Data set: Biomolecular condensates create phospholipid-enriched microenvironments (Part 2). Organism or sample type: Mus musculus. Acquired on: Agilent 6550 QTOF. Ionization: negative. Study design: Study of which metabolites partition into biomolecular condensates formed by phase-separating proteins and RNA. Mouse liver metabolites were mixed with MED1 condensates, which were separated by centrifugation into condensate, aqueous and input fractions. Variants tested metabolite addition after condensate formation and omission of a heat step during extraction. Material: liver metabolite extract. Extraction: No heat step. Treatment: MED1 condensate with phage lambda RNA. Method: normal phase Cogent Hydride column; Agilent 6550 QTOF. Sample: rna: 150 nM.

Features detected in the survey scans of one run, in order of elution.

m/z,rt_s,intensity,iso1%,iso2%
250.003,531,2.6e4,-,-
249.976,533,2.3e4,-,-
864.575,534,4.7e4,-,-
313.065,535,4.6e4,-,-
607.132,536,2.2e4,-,-
293.177,536,2.0e4,-,-
840.575,537,4.3e4,-,-
145.540,537,2.2e4,-,-
336.899,537,2.1e4,-,-
342.004,538,2.0e4,-,-
129.019,540,3.5e4,-,-
173.005,540,2.8e4,-,-
536.826,540,2.4e4,-,-
276.047,542,3.9e4,-,-
537.834,542,2.1e4,-,-
842.590,542,2.0e4,-,-
844.605,543,1.8e4,-,-
249.978,544,2.0e4,-,-
596.021,544,1.5e4,-,-
323.032,545,2.1e4,-,-
480.129,545,1.7e4,-,-
326.993,545,1.6e4,-,-
523.820,546,4.2e4,57,-
174.089,546,4.0e4,-,-
378.098,546,2.7e4,-,-
509.312,546,1.8e4,-,-
244.058,546,1.7e4,-,-
260.461,547,1.5e4,-,-
158.939,547,1.2e4,-,-
300.023,548,1.9e4,-,-
191.020,548,1.7e4,-,-
401.998,548,1.7e4,-,-
854.522,548,1.5e4,-,-
287.984,549,4.6e4,-,-
128.036,549,3.8e4,-,-
144.067,549,2.7e4,-,-
170.046,550,2.9e4,-,-
119.035,550,1.5e4,-,-
159.067,550,1.5e4,-,-
367.005,550,1.2e4,-,-
